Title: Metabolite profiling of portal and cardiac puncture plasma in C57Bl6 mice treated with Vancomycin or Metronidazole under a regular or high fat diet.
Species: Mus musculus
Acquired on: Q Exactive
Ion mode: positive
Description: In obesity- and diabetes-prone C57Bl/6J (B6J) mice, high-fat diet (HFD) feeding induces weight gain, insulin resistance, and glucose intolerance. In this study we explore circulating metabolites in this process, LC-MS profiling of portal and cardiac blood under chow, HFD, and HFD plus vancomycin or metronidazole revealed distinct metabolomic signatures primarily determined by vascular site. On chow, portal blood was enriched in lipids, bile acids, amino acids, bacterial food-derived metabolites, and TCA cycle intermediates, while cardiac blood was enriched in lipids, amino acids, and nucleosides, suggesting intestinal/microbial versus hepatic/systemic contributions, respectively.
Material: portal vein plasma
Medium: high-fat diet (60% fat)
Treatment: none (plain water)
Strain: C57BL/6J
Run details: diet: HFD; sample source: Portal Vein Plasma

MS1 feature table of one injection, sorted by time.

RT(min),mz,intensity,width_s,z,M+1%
4.64,97.028,1.7e5,9,-,-
4.64,74.096,2.7e6,1,-,-
4.64,163.059,2.0e5,11,-,-
4.65,304.297,1.7e6,7,1,21
4.65,285.088,5.5e5,9,1,13
4.65,248.093,3.7e5,2,1,10
4.65,130.158,2.6e6,7,-,-
4.65,198.096,8.3e5,8,1,8
4.65,180.086,5.0e5,9,-,-
4.65,262.178,4.9e5,13,1,19
4.65,261.088,3.8e5,27,-,-
4.65,171.185,3.5e5,21,-,-
4.65,186.221,3.4e5,7,1,14
4.65,228.267,2.1e5,8,1,18
4.65,368.422,1.9e5,5,1,28
4.65,536.386,1.6e5,4,-,-
4.65,150.054,1.6e5,4,-,-
4.66,536.262,1.9e5,2,1,21
4.66,259.073,1.8e5,7,-,-
4.67,496.269,2.8e6,3,1,28
4.67,531.306,1.6e6,4,1,29
4.67,81.025,2.8e5,1,-,-
4.67,250.109,1.5e5,2,-,-
4.67,130.158,2.9e6,2,1,9
4.67,514.280,1.0e6,3,1,39
4.67,168.064,3.6e5,5,-,-
4.67,240.150,2.0e5,6,-,-
4.67,536.321,2.2e5,2,-,-
4.67,522.283,1.7e5,2,-,-
4.68,515.311,5.0e5,3,-,-
4.68,478.259,2.9e5,2,-,-
4.68,198.042,2.2e5,1,-,-
4.69,517.327,2.7e6,3,1,28
4.69,500.301,2.2e6,3,1,43
4.69,538.277,1.0e6,4,1,29
4.69,168.031,7.7e5,3,-,-
4.69,337.271,4.6e5,2,-,-
4.70,482.290,1.8e6,3,1,34
4.70,126.021,1.7e6,2,-,-
4.70,282.277,6.9e5,2,-,-
4.70,339.286,5.1e5,2,-,-
4.70,558.287,9.6e5,2,-,-
4.71,594.308,1.9e6,3,1,49
4.71,342.136,8.2e5,3,-,-
4.71,562.356,6.8e5,2,-,-
4.72,561.352,2.5e6,3,-,-
4.73,83.016,1.0e6,2,-,-
4.73,139.053,8.8e5,3,-,-
4.74,408.228,5.1e5,5,-,-
4.74,158.041,6.6e5,2,-,-
4.74,697.203,5.5e5,3,-,-
4.75,533.194,4.7e5,5,-,-
4.75,168.064,1.8e6,2,-,-
4.75,203.051,1.0e6,2,-,-
4.75,639.873,7.5e5,3,-,-
4.75,284.204,4.9e5,3,-,-
4.75,159.966,9.6e5,3,-,-
4.75,161.026,8.8e5,7,-,-
4.76,256.173,1.1e6,3,-,-
4.76,218.047,4.8e5,5,-,-
4.76,101.003,1.2e6,3,-,-
4.77,151.095,4.7e5,3,-,-
4.78,561.352,1.3e6,1,-,-
4.78,160.033,1.5e6,5,-,-
4.79,498.285,2.0e6,4,1,49
4.79,639.867,1.2e6,2,-,-
4.79,79.030,2.5e6,1,-,-
4.79,462.264,2.0e6,3,1,25
4.79,594.308,1.5e6,2,-,-
4.80,79.002,1.7e6,5,-,-
4.80,159.964,1.1e6,1,-,-
4.80,79.007,1.5e6,1,-,-
4.80,79.031,2.9e6,4,-,-
4.81,517.299,2.5e6,4,-,-
4.81,157.041,2.0e6,3,-,-
4.81,408.234,5.2e5,3,-,-
4.81,78.947,4.6e5,8,-,-
4.82,157.027,1.8e6,4,-,-
4.82,79.002,1.4e6,3,-,-
4.82,79.095,1.0e6,11,-,-
4.82,159.967,9.8e5,2,-,-
4.82,159.907,3.5e5,5,-,-
4.83,239.147,2.3e6,13,-,-
4.83,538.277,1.2e6,2,-,-
4.83,79.039,1.1e6,1,-,-
4.83,160.025,3.2e5,3,-,-
4.85,151.060,2.7e5,2,-,-
4.86,204.055,1.0e6,2,-,-
4.86,639.878,4.9e5,3,-,-
4.87,533.235,3.9e5,6,-,-
4.89,163.059,1.6e6,7,-,-
4.89,244.077,3.1e5,3,-,-
4.90,137.045,5.5e5,1,-,-
4.90,616.171,4.8e5,3,-,-
4.90,386.143,7.6e5,1,-,-
4.90,366.099,5.4e5,2,-,-
4.91,83.015,4.7e5,2,-,-
4.91,639.856,3.5e5,7,-,-
4.92,162.075,7.4e5,3,-,-
4.92,168.064,2.1e5,3,-,-
4.92,79.028,1.4e6,5,-,-
4.92,114.091,1.8e5,2,-,-
4.93,535.318,1.2e6,3,-,-
4.94,535.329,1.3e6,4,-,-
4.94,500.292,5.1e5,2,-,-
4.95,536.322,4.5e5,3,-,-
4.96,538.278,2.2e6,5,1,30
4.96,145.049,2.4e6,9,-,-
4.96,127.038,1.2e6,8,-,-
4.96,271.090,8.7e5,3,-,-
4.97,159.965,2.7e5,3,-,-
4.97,81.025,2.1e6,1,-,-
4.97,97.028,7.9e5,4,-,-
4.97,109.028,3.4e5,3,-,-
4.98,85.028,2.0e6,9,-,-
4.98,136.038,1.2e6,1,-,-
4.98,360.147,2.4e5,2,-,-
4.98,100.075,2.3e5,3,-,-
4.98,177.065,2.9e5,2,-,-
4.99,154.049,2.6e6,3,1,5
4.99,244.077,7.9e5,2,-,-
4.99,342.137,3.8e5,2,-,-
4.99,616.171,3.5e5,2,1,41
4.99,130.049,2.7e5,4,-,-
4.99,144.065,2.6e5,1,-,-
4.99,219.025,4.1e5,1,-,-
4.99,344.079,3.5e5,1,-,-
4.99,378.082,2.4e5,4,-,-
5.00,126.021,2.1e5,2,-,-
5.00,651.529,4.0e5,2,1,54
5.00,275.991,2.0e5,4,-,-
5.00,410.048,2.0e5,1,-,-
5.00,81.024,1.6e5,3,-,-
5.01,625.514,8.5e5,4,1,46
5.02,81.025,1.3e6,1,-,-
5.03,140.999,4.1e5,4,-,-
5.03,623.497,3.3e5,3,1,56
5.03,580.914,2.0e5,2,-,-
5.03,532.366,1.9e5,3,-,-
5.03,227.149,3.5e5,4,-,-
5.04,613.514,2.4e5,3,-,-
5.04,599.499,2.5e6,3,1,44
5.04,517.299,4.1e5,2,-,-
5.04,551.392,3.1e5,7,2,77
5.04,481.278,7.1e5,3,-,-
5.05,499.288,3.8e5,3,-,-
5.05,538.278,3.4e5,3,1,36
5.05,535.328,1.7e5,3,-,-
5.05,522.872,1.7e5,3,-,-
5.05,630.544,3.3e5,4,-,-
5.07,168.122,2.1e5,7,-,-
5.07,660.967,1.8e5,4,-,-
5.08,603.530,2.2e6,3,1,51
5.08,601.515,7.6e5,3,1,43
5.08,342.136,5.9e5,1,-,-
5.08,139.122,1.9e5,4,-,-
5.08,466.172,1.7e5,3,-,-
5.09,493.350,2.3e5,4,-,-
5.09,130.049,2.1e5,5,-,-
5.09,494.204,1.8e5,2,-,-
5.09,268.102,7.9e5,5,-,-
5.09,522.371,2.8e5,6,1,32
5.09,474.324,2.2e5,5,1,17
5.10,577.515,4.0e5,3,1,52
5.10,660.465,2.5e5,5,-,-
5.10,631.946,2.3e5,7,-,-
5.10,152.056,4.5e5,4,-,-
5.10,190.106,2.3e5,7,-,-
5.10,79.009,2.0e5,2,-,-
5.10,79.095,1.8e5,1,-,-
5.11,575.499,1.7e6,3,1,43
5.11,172.096,3.8e5,7,-,-
5.11,631.445,3.8e5,6,-,-
5.11,226.127,2.1e5,4,-,-
5.11,414.174,1.6e5,3,-,-
5.12,202.052,2.9e5,4,-,-
5.13,602.926,3.7e5,7,-,-
5.13,711.497,1.7e5,7,-,-
5.13,74.096,2.0e6,1,-,-
5.14,416.282,3.0e5,6,-,-
5.14,307.024,2.0e5,4,-,-
5.14,602.425,4.8e5,5,-,-
5.14,391.099,4.0e5,4,1,18
5.14,305.155,1.9e5,2,-,-
5.16,263.072,6.3e5,12,1,12
5.16,284.204,4.2e5,15,-,-
5.16,573.404,4.2e5,8,-,-
5.17,240.151,2.2e5,14,-,-
5.17,85.039,2.1e5,25,-,-
5.17,300.199,2.1e6,8,-,-
5.17,240.179,4.5e5,65,1,18
5.17,320.094,3.6e5,5,-,-
5.17,219.025,2.3e5,6,-,-
5.17,284.176,1.8e5,5,-,-
5.17,328.230,3.7e5,8,1,24
5.17,166.071,3.1e5,4,-,-
5.17,682.477,2.9e5,7,2,90
5.17,464.329,1.6e5,5,-,-
5.18,298.112,8.0e5,8,1,13
5.18,573.906,2.8e5,7,-,-
5.18,358.241,1.8e5,6,-,-
5.18,86.096,1.6e5,1,-,-
5.19,83.060,8.8e5,22,-,-
5.19,256.174,5.3e5,26,-,-
5.19,301.203,3.2e5,6,-,-
5.20,239.147,1.3e6,29,-,-
5.20,283.173,9.3e5,8,-,-
5.20,653.959,3.1e5,7,-,-
5.20,103.050,2.3e5,8,-,-
5.20,544.886,1.9e5,7,-,-
5.20,514.702,1.6e5,1,-,-
5.21,280.148,4.0e5,7,-,-
5.21,342.137,2.0e5,2,-,-
5.22,544.384,3.4e5,8,-,-
5.22,196.125,1.7e5,30,-,-
5.22,86.096,1.6e5,2,-,-
5.22,80.020,1.6e6,6,-,-
5.23,74.096,2.6e6,7,-,-
5.23,505.386,1.5e5,3,-,-
5.23,273.046,5.5e5,8,1,13
5.23,258.076,4.4e5,8,-,-
5.24,653.458,4.7e5,7,-,-
5.24,624.938,2.8e5,8,2,50
5.25,130.158,9.7e5,13,-,-
5.25,260.073,7.2e5,11,-,-
5.26,74.096,2.6e6,1,-,-
5.26,733.511,1.9e5,7,2,64
5.26,515.363,1.8e5,6,1,35
5.27,624.437,4.3e5,8,-,-
5.27,364.118,2.7e5,2,-,-
5.27,342.137,2.7e5,1,-,-
5.28,238.092,3.0e5,6,-,-
5.28,704.992,2.1e5,8,-,-
5.28,74.096,2.5e6,2,-,-
5.28,190.991,1.7e5,11,-,-
5.30,257.111,2.5e5,5,-,-
5.30,223.987,2.4e5,57,-,-
5.32,704.491,2.6e5,8,-,-
5.32,595.417,3.8e5,8,2,70
5.32,675.470,3.3e5,7,-,-
5.33,80.020,1.1e6,3,-,-
5.33,550.625,7.2e5,4,1,41
5.34,233.062,6.6e5,7,-,-
5.34,522.594,1.6e5,4,-,-
5.35,130.158,9.5e5,26,-,-
5.35,140.999,4.3e5,58,-,-
5.35,211.043,2.8e5,14,-,-
5.35,566.396,2.7e5,8,2,71
5.35,675.971,2.5e5,7,1,22
5.37,79.018,3.5e5,2,-,-
5.37,646.952,2.4e5,7,-,-
5.37,115.122,2.0e5,23,-,-
5.37,509.695,2.0e5,5,3,85
5.38,158.026,1.3e6,36,-,-
5.39,114.091,2.1e5,60,-,-
5.39,173.077,2.0e5,21,-,-
5.39,74.096,2.9e6,7,-,-
5.39,83.060,8.7e5,5,1,5
5.39,144.981,8.0e5,28,1,9
5.39,646.450,3.6e5,8,1,29
5.39,296.043,2.9e5,20,-,-
5.39,527.400,2.0e5,4,2,59
5.39,537.376,1.9e5,7,-,-
5.40,190.049,1.3e6,4,1,11
5.40,220.062,5.7e5,7,-,-
5.40,244.060,3.6e5,4,-,-
5.40,98.984,1.7e5,3,-,-
5.41,222.078,2.4e5,7,-,-
5.41,130.049,2.7e5,9,-,-
5.41,245.946,1.7e5,5,-,-
5.43,267.135,2.3e5,6,1,9
5.43,460.308,1.7e5,6,-,-
5.43,120.011,6.3e5,5,-,-
5.43,122.026,3.6e5,4,-,-
5.43,726.504,1.8e5,6,1,45
5.44,219.009,7.8e5,5,-,-
5.44,144.008,3.7e5,5,-,-
5.44,223.964,3.4e5,5,-,-
5.44,196.153,3.0e5,25,-,-
5.44,323.001,2.3e5,4,-,-
5.45,74.096,2.7e6,9,-,-
5.45,181.052,8.3e5,5,-,-
5.45,183.112,7.0e5,4,1,10
5.45,342.137,6.4e5,1,-,-
5.45,162.075,5.4e5,1,-,-
5.45,180.086,3.2e5,3,-,-
5.45,147.076,1.9e5,1,-,-
5.45,364.118,1.7e5,2,-,-
5.45,543.718,1.6e5,4,3,71
5.45,226.109,3.5e5,4,1,10
5.46,222.096,9.4e5,13,-,-
5.46,144.981,7.0e5,17,-,-
5.46,312.128,3.8e5,4,1,18
5.46,617.429,3.2e5,7,2,66
5.46,697.483,3.1e5,8,2,66
5.46,708.141,1.5e6,4,1,42
5.46,204.085,1.0e6,15,1,10
5.47,141.003,2.9e5,5,-,-
5.47,155.053,2.7e5,5,-,-
5.48,226.081,1.0e6,5,1,11
5.48,112.050,1.8e5,5,-,-
5.49,79.018,6.3e5,5,-,-
5.49,774.536,1.1e6,3,1,53
5.49,780.581,6.4e5,9,1,47
5.49,342.137,2.1e5,1,-,-
5.49,588.409,2.0e5,7,-,-
5.49,81.025,1.6e5,1,-,-
5.50,214.084,1.7e5,7,-,-
5.50,772.520,1.6e5,3,1,47
5.50,290.083,1.6e5,5,-,-
5.52,752.551,2.7e6,3,1,50
5.52,140.106,2.6e5,14,-,-
5.52,762.535,2.0e5,3,1,46
5.52,668.965,1.8e5,7,1,26
5.52,80.024,1.4e6,2,1,12
5.53,524.371,2.2e5,8,-,-
5.53,327.199,2.3e5,6,1,15
5.54,790.531,2.1e6,3,1,50
5.54,344.225,1.9e6,6,1,17
5.54,788.515,2.3e5,4,-,-
5.54,372.256,1.8e5,6,-,-
5.54,792.546,2.8e6,3,1,47
5.54,724.521,1.6e6,3,1,48
5.54,80.020,5.3e5,3,-,-
5.54,428.246,3.0e5,9,1,23
5.54,668.463,2.7e5,7,-,-
5.54,505.024,2.3e5,6,3,59
5.54,549.413,2.2e5,3,2,67
5.55,205.067,1.5e6,9,-,-
5.55,360.336,9.3e5,4,1,25
5.55,778.567,2.7e6,3,1,53
5.56,158.026,1.0e6,2,-,-
5.56,85.392,2.3e5,2,-,-
5.56,387.355,2.0e5,3,1,30
5.57,385.086,2.7e6,4,1,18
5.57,782.598,7.4e5,5,-,-
5.57,267.153,5.5e5,7,1,14
5.57,388.391,4.0e5,3,1,30
5.57,136.061,2.6e5,4,-,-
5.57,244.077,1.5e6,12,1,8
5.57,84.944,2.4e5,1,-,-
5.57,639.442,2.2e5,8,1,48
5.58,754.567,1.6e6,3,1,46
5.58,783.601,3.4e5,5,-,-
5.58,84.945,2.7e5,2,-,-
5.58,84.943,1.8e5,3,-,-
5.58,719.998,1.6e5,6,1,15
5.59,750.536,1.8e6,3,1,49
5.59,762.499,2.6e5,3,1,45
5.60,80.024,1.4e6,2,1,12
5.60,738.500,2.4e5,3,1,41
5.60,639.944,1.7e5,6,-,-
5.60,728.552,5.4e5,3,1,43
5.60,726.537,4.5e5,3,1,54
5.60,186.075,2.9e5,15,-,-
5.60,756.578,2.4e5,5,-,-
5.60,771.561,2.2e5,6,-,-
5.60,342.370,2.2e5,3,1,30
5.60,474.203,1.9e5,4,1,34
5.61,151.096,7.1e5,73,-,-
5.62,700.521,4.2e5,3,1,49
5.62,307.163,2.3e5,3,1,17
5.63,745.491,3.2e5,3,1,45
5.63,74.096,2.5e6,7,-,-
5.63,80.024,1.2e6,1,-,-
5.63,276.068,2.6e5,4,1,17
5.63,719.496,2.1e5,6,-,-
5.64,742.532,2.9e6,3,1,47
5.64,158.026,1.1e6,37,-,-
5.64,185.127,5.3e5,5,1,11
5.64,173.091,4.8e5,5,1,11
5.64,758.597,4.4e5,3,1,54
5.64,82.726,2.7e5,3,-,-
5.64,82.724,1.7e5,3,-,-
5.64,539.047,1.6e5,6,3,101
5.65,366.289,4.8e5,4,1,26
5.65,690.475,1.9e5,7,2,87
5.65,581.329,2.4e5,4,1,41
5.65,516.298,1.7e5,6,-,-
5.66,731.571,6.6e5,3,-,-
5.66,760.612,2.2e5,4,1,44
5.66,730.531,1.7e5,4,1,56
5.66,520.034,1.6e5,8,-,-
5.67,226.142,2.5e5,7,1,17
5.67,730.568,1.3e6,4,-,-
5.67,732.583,6.9e5,4,1,42
5.67,519.699,2.1e5,7,-,-
5.68,348.323,1.9e5,7,-,-
5.68,714.501,1.7e5,4,1,53
5.68,270.313,3.8e5,4,1,24
5.68,702.537,3.3e5,3,1,50
5.69,80.020,4.9e5,5,-,-
5.69,677.241,3.8e5,6,1,38
5.69,704.552,2.8e5,3,1,42
5.69,571.425,2.0e5,3,2,58
5.69,610.421,1.5e5,8,1,32
5.70,214.084,2.1e5,2,-,-
5.71,80.020,4.6e5,23,-,-
5.71,80.024,1.2e6,5,-,-
5.71,340.355,1.4e6,5,1,24
